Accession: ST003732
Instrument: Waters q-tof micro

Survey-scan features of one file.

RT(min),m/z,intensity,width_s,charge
4.31,625.524,1.3e3,1,-
4.31,790.548,8.9e3,3,-
4.31,724.526,3.6e3,3,-
4.31,733.057,4.4e3,4,-
4.31,819.600,3.2e3,2,-
4.31,864.560,2.5e3,2,-
4.31,734.352,1.7e3,3,-
4.31,342.246,1.5e3,3,-
4.31,613.555,1.5e3,3,-
4.32,598.486,5.6e3,2,-
4.32,615.536,3.8e3,3,1
4.32,733.202,3.8e3,3,-
4.32,737.538,3.8e3,3,-
4.32,1159.840,2.0e3,4,-
4.32,710.512,9.5e3,3,1
4.32,759.083,7.1e3,3,-
4.32,736.522,4.9e3,6,-
4.32,759.229,4.7e3,2,-
4.32,1146.314,2.2e3,2,-
4.32,760.387,2.1e3,3,-
4.32,759.875,1.7e3,4,-
4.32,775.555,1.6e3,5,-
4.34,664.491,5.9e3,3,-
4.34,875.569,1.8e3,2,-
4.34,736.576,1.1e4,2,-
4.34,842.569,2.8e3,3,-
4.34,759.385,1.8e3,3,-
4.34,759.729,1.7e3,5,-
4.34,651.535,5.4e3,5,-
4.35,797.530,2.1e3,1,-
4.35,759.496,1.8e3,2,-
4.35,641.547,1.6e3,1,-
4.35,653.538,1.5e3,1,-
4.35,784.869,1.1e4,2,-
4.36,821.613,4.4e3,3,-
4.36,785.037,3.1e3,2,-
4.36,763.584,2.0e3,5,-
4.36,779.536,1.8e3,2,-
4.36,812.541,3.3e3,3,1
4.36,626.524,1.1e4,4,-
4.36,788.595,7.6e3,5,-
4.36,758.632,6.1e3,9,-
4.36,652.536,2.5e3,4,-
4.36,758.493,2.2e3,3,-
4.37,743.580,7.1e3,3,-
4.37,814.563,1.0e4,3,1
4.37,712.487,2.7e3,3,-
4.37,693.514,1.5e3,4,-
4.38,549.488,1.1e4,3,1
4.38,641.559,1.6e3,1,-
4.38,785.506,1.5e3,5,-
4.38,790.567,2.6e3,2,-
4.38,823.535,1.8e3,4,1
4.38,840.579,3.9e3,2,1
4.38,824.603,3.6e3,5,-
4.38,816.580,1.8e3,1,-
4.39,653.550,6.0e3,3,1
4.39,830.563,5.9e3,3,1
4.39,756.587,2.6e3,3,-
4.39,764.564,2.1e3,1,-
4.39,718.590,8.0e3,3,-
4.39,738.512,7.5e3,3,1
4.39,913.578,2.6e3,2,1
4.39,763.600,1.7e3,3,-
4.39,540.524,1.5e3,3,-
4.39,848.540,1.4e3,3,-
4.39,730.577,1.1e4,4,1
4.39,771.595,1.9e3,2,-
4.39,930.607,1.5e3,3,1
4.39,757.600,1.4e3,5,-
4.40,864.634,1.7e3,2,1
4.40,846.539,1.5e3,2,-
4.40,719.539,4.2e3,1,-
4.40,744.580,3.3e3,3,-
4.40,737.521,2.0e3,3,-
4.40,798.531,1.4e3,3,-
4.41,912.565,1.5e3,1,-
4.41,815.548,1.4e3,2,-
4.41,906.607,9.7e3,3,1
4.41,729.585,7.6e3,3,-
4.41,518.493,5.6e3,2,1
4.41,837.607,3.4e3,4,-
4.41,512.502,2.7e3,3,-
4.41,813.540,1.7e3,3,-
4.41,772.517,2.9e3,2,-
4.41,745.539,1.4e3,2,-
4.42,385.274,6.1e3,3,-
4.42,364.261,1.1e4,3,1
4.42,706.018,4.3e3,1,-
4.42,752.562,1.4e3,2,-
4.43,508.282,8.6e3,3,1
4.43,633.524,2.7e3,4,1
4.43,786.479,2.4e3,2,-
4.43,390.276,2.2e3,4,-
4.43,848.616,2.7e3,1,-
4.44,797.523,3.4e3,4,-
4.44,752.537,2.4e3,2,-
4.44,386.274,1.7e3,3,-
4.44,816.578,1.3e3,2,-
4.44,805.549,3.9e3,3,-
4.44,736.541,1.7e3,2,-
4.44,805.564,5.2e3,2,-
4.44,804.591,4.1e3,1,-
4.44,617.554,2.2e3,4,1
4.44,785.497,1.4e3,2,-
4.45,796.525,6.0e3,2,-
4.45,842.571,4.6e3,2,1
4.45,837.633,1.8e3,2,-
4.45,592.537,1.6e3,4,-
4.45,739.522,1.5e3,2,-
4.45,641.552,3.0e3,3,1
4.45,712.515,2.3e3,2,-
4.45,784.841,2.2e3,2,-
4.45,804.557,9.2e3,3,-
4.45,784.867,7.6e3,2,-
4.45,814.566,7.1e3,2,1
4.45,724.528,6.2e3,3,1
4.45,822.534,5.5e3,3,1
4.45,784.739,2.7e3,3,-
4.45,785.036,2.3e3,2,-
4.45,752.556,1.3e3,3,-
4.46,788.597,5.9e3,3,-
4.46,830.550,2.3e3,1,1
4.46,911.563,1.7e3,2,-
4.46,550.493,1.6e3,1,-
4.46,592.528,1.3e3,1,-
4.46,901.581,1.7e3,3,1
4.46,796.515,3.1e3,2,-
4.47,771.559,1.9e3,2,-
4.47,102.128,1.5e3,5,-
4.47,692.511,4.9e3,1,1
4.47,848.550,3.4e3,3,-
4.47,550.488,2.2e3,3,-
4.48,672.495,2.3e3,3,1
4.48,728.590,1.4e3,2,-
4.48,856.568,1.4e3,1,-
4.48,718.520,1.0e4,2,-
4.48,738.508,6.5e3,3,-
4.48,814.597,5.0e3,3,-
4.48,873.580,1.8e3,2,-
4.48,850.560,1.4e3,5,-
4.48,730.557,1.9e3,2,-
4.48,741.524,1.8e3,2,-
4.49,758.494,2.4e3,3,-
4.49,613.554,2.3e3,3,-
4.49,825.596,1.4e3,2,-
4.49,848.561,3.1e3,2,-
4.49,800.567,2.0e3,5,-
4.49,764.525,7.5e3,5,-
4.49,601.519,7.2e3,5,1
4.49,819.615,3.3e3,2,-
4.49,900.572,1.7e3,4,-
4.51,698.511,5.2e3,3,1
4.51,799.593,2.6e3,3,1
4.51,736.528,2.5e3,9,-
4.51,338.342,1.4e3,8,-
4.51,747.009,5.1e3,2,-
4.51,784.510,4.9e3,5,1
4.51,731.593,3.3e3,6,-
4.51,625.512,3.2e3,2,-
4.51,840.551,2.1e3,2,1
4.51,812.528,1.8e3,7,-
4.51,617.549,1.7e3,4,1
4.52,704.559,7.3e3,3,-
4.52,748.510,5.1e3,1,-
4.52,739.574,1.9e3,1,-
4.52,730.571,4.1e3,3,-
4.52,765.523,3.3e3,5,-
4.52,788.537,1.1e4,6,1
4.52,506.491,7.9e3,3,1
4.53,819.578,6.2e3,4,-
4.53,756.582,3.4e3,4,-
4.53,778.555,2.3e3,2,1
4.53,609.516,1.3e3,2,-
4.53,591.534,6.5e3,3,1
4.53,625.518,6.1e3,3,1
4.53,730.514,3.4e3,3,-
4.53,690.503,3.4e3,2,-
4.53,804.614,2.8e3,1,1
4.53,807.613,2.9e3,2,-
4.53,782.601,2.8e3,3,-
4.53,840.567,2.0e3,4,-
4.53,862.551,1.6e3,4,1
4.54,813.541,1.3e3,3,-
4.54,764.512,2.6e3,2,-
4.54,736.578,2.0e3,2,-
4.55,804.588,3.6e3,2,1
4.55,809.574,2.1e3,2,-
4.55,843.603,1.9e3,3,-
4.55,691.542,1.3e3,3,-
4.55,782.550,2.0e3,4,-
4.56,806.558,1.1e4,2,-
4.56,768.869,8.6e3,1,-
4.56,932.622,6.6e3,3,1
4.56,808.574,4.3e3,3,-
4.56,769.038,2.3e3,1,-
4.56,748.514,2.3e3,2,-
4.57,722.580,4.1e3,3,-
4.57,789.546,3.7e3,3,-
4.57,937.585,2.1e3,1,1
4.57,858.575,3.5e3,3,1
4.57,704.515,2.1e3,3,-
4.57,934.630,1.5e3,2,-
4.57,814.550,5.7e3,4,-
4.57,882.595,1.8e3,3,-
4.58,538.519,4.2e3,2,1
4.58,808.554,2.4e3,2,-
4.58,900.571,1.6e3,2,-
4.58,651.532,1.6e3,3,1
4.58,577.517,1.4e3,3,1
4.58,756.534,6.1e3,3,-
4.58,848.552,3.7e3,3,1
4.58,863.627,2.2e3,2,-
4.58,718.820,2.1e3,2,-
4.58,609.533,1.5e3,2,-
4.58,732.621,1.5e3,2,-
4.58,845.585,1.4e3,2,-
4.58,718.845,5.9e3,1,-
4.58,731.604,3.4e3,3,-
4.58,837.533,1.6e3,2,-
4.59,540.535,7.3e3,2,1
4.59,764.535,3.2e3,3,1
4.59,810.866,1.7e3,1,-
4.59,856.584,1.1e4,2,1
4.59,911.564,4.1e3,2,1
4.59,844.584,2.7e3,3,-
4.59,872.558,2.4e3,2,1
4.59,810.876,2.2e3,2,-
4.59,738.537,1.9e3,3,1
4.59,522.598,1.8e3,2,1
4.59,868.650,1.4e3,2,-
4.60,541.535,2.4e3,3,-
4.60,845.624,1.7e3,1,-
4.60,797.597,2.9e3,2,-
4.60,774.527,2.1e3,2,-
4.60,814.617,4.9e3,3,-
4.60,771.557,1.9e3,2,-
4.61,772.516,1.1e4,5,-
4.61,635.543,1.9e3,4,-
4.61,788.609,1.5e3,2,-
4.61,808.586,3.1e3,1,-
4.62,510.298,7.9e3,3,1
4.62,387.291,6.1e3,3,1
4.62,748.506,2.0e3,1,-
4.62,818.586,7.8e3,1,1
4.62,844.605,2.5e3,2,-
4.62,762.473,2.3e3,1,1
4.62,724.811,1.8e3,1,-
4.62,756.584,1.4e3,2,-
4.63,773.520,5.8e3,5,-
4.63,390.277,4.8e3,5,1
4.63,807.582,6.5e3,2,-
4.63,790.546,4.5e3,2,-
4.63,627.535,3.9e3,6,1
4.63,648.491,1.3e3,2,1
4.64,848.615,2.8e3,2,-
4.64,912.654,2.7e3,4,1
4.64,864.657,1.4e3,2,-
4.64,716.529,8.2e3,1,-
4.64,762.482,2.3e3,2,-
4.64,819.563,2.3e3,1,-
4.64,705.597,2.2e3,3,-
4.64,678.508,2.0e3,3,1
4.64,648.497,1.9e3,3,1
4.64,874.568,1.8e3,2,-
4.64,808.595,5.7e3,2,-
4.64,733.552,2.4e3,1,-
4.65,807.613,6.9e3,2,-
4.65,802.544,1.3e3,2,-
4.65,858.599,9.8e3,6,1
4.65,814.564,6.8e3,2,-
4.65,764.612,4.6e3,3,1
4.65,613.519,3.0e3,3,1
4.65,814.626,1.8e3,1,-
4.65,788.494,1.5e3,1,-
4.65,791.565,2.2e3,2,-
4.65,887.635,2.1e3,6,-
4.66,716.518,4.5e3,2,-
4.66,717.546,3.5e3,2,-
4.66,563.503,3.5e3,3,1
4.66,533.493,2.4e3,3,-
4.66,812.532,1.4e3,2,-
4.66,807.571,6.7e3,3,-
4.66,589.519,2.7e3,4,-
4.66,764.524,2.0e3,2,-
4.66,810.519,1.7e3,5,-
4.66,697.490,1.5e3,2,-
4.67,818.600,8.1e3,3,-
4.67,788.547,6.3e3,4,-
4.67,733.557,2.8e3,4,-
4.67,790.568,2.4e3,3,-
4.67,874.564,2.3e3,4,-
4.67,722.518,2.1e3,2,1
4.68,782.604,1.1e4,3,-
4.68,886.634,4.8e3,6,1
4.68,839.562,3.3e3,4,-
4.68,311.259,2.3e3,5,-
4.68,783.562,4.3e3,2,-
4.68,774.521,1.9e3,5,-
4.69,807.587,3.8e3,3,-
4.69,748.586,3.7e3,1,-
4.69,808.550,3.5e3,3,1
4.69,874.578,1.8e3,3,-
4.69,888.646,1.3e3,4,-
4.70,732.542,5.0e3,2,-
4.70,815.562,3.8e3,4,-
4.70,884.616,2.3e3,4,1
4.70,149.024,2.0e3,6,-
4.70,738.575,1.6e3,1,-
4.70,665.460,2.8e3,7,-
4.70,809.573,2.5e3,1,-
4.70,891.599,1.7e3,3,1
4.71,800.604,7.4e3,3,-
4.71,755.556,3.9e3,2,-
4.71,848.616,3.4e3,2,1
4.71,579.534,2.4e3,4,-
4.71,721.500,2.0e3,2,-
4.71,851.565,1.8e3,3,1
4.71,837.539,1.8e3,4,-
4.71,804.580,1.5e3,2,-
4.71,102.128,1.5e3,5,-
4.71,716.549,8.0e3,3,-
4.71,846.636,7.6e3,3,1
4.71,790.561,6.1e3,2,1
4.71,779.577,6.0e3,4,-
4.71,838.553,5.5e3,6,-
4.71,774.534,5.2e3,2,-
4.71,631.566,4.2e3,3,1
4.71,708.511,3.4e3,2,-
4.71,611.539,2.9e3,3,1
4.71,722.510,2.2e3,2,-
4.71,800.547,1.9e3,2,-
4.71,860.605,1.7e3,2,-
4.71,828.622,1.5e3,1,-
4.71,643.566,5.7e3,2,1
4.71,823.608,3.4e3,3,-
4.71,817.595,1.6e3,3,-
4.72,882.608,5.2e3,3,1
4.72,887.563,4.2e3,3,1
4.72,903.599,3.5e3,1,-
4.72,655.565,2.8e3,4,-
4.72,850.560,2.7e3,4,-
4.72,338.342,1.6e3,5,-
4.72,843.611,1.6e3,2,-
4.72,840.574,8.1e3,4,1
4.72,757.588,7.1e3,2,-
4.72,748.525,4.3e3,2,1
4.72,632.571,2.1e3,3,-
4.72,780.582,8.9e3,2,1
4.72,737.575,4.3e3,4,-
4.72,748.540,3.7e3,2,-
4.72,721.603,3.4e3,2,-
4.72,585.525,3.0e3,2,-
4.72,520.509,2.0e3,3,-
4.72,837.534,1.9e3,2,-
4.72,781.546,1.4e3,1,-
4.73,798.531,4.4e3,4,1
4.73,705.567,3.8e3,1,-
4.73,830.510,3.3e3,2,1
4.73,748.586,1.9e3,1,-
4.73,797.589,1.7e3,3,-
4.73,831.502,1.5e3,1,-
4.73,738.546,7.5e3,2,1
4.73,808.626,4.5e3,3,-
4.73,702.540,3.0e3,4,-
4.73,760.651,4.7e3,3,-
4.74,676.532,3.8e3,2,1
4.74,760.495,2.7e3,1,-
4.74,797.572,2.1e3,1,-
4.74,1162.855,1.6e3,2,-
4.74,800.610,8.0e3,3,-
4.75,760.419,1.9e3,2,-
4.76,772.526,2.4e3,3,-
4.76,779.556,2.1e3,1,-
4.76,761.511,1.5e3,3,-
4.76,762.196,1.6e3,2,-
4.76,770.555,3.8e3,2,-
4.76,802.575,2.4e3,5,-
4.76,1149.851,1.4e3,3,-
4.76,773.583,1.4e3,2,-
4.77,760.434,2.1e3,2,-
4.77,760.224,1.4e3,2,-
4.77,731.595,2.8e3,1,-
4.77,735.370,1.7e3,1,2
4.77,735.077,7.0e3,2,-
4.77,735.221,4.7e3,2,1
4.77,716.526,2.5e3,3,1
4.77,1150.367,1.5e3,2,-
4.78,778.564,1.7e3,2,-
4.78,735.490,1.4e3,2,-
4.78,771.603,3.1e3,1,-
4.78,832.583,2.2e3,3,1
4.78,109.967,1.4e3,2,-
4.78,814.610,1.5e3,3,-
4.79,786.859,3.1e3,2,-
4.80,761.329,3.1e3,5,-
4.80,779.562,2.8e3,4,-
4.80,761.841,5.1e3,4,2
4.80,762.750,3.2e3,3,-
4.80,758.553,1.6e3,3,-
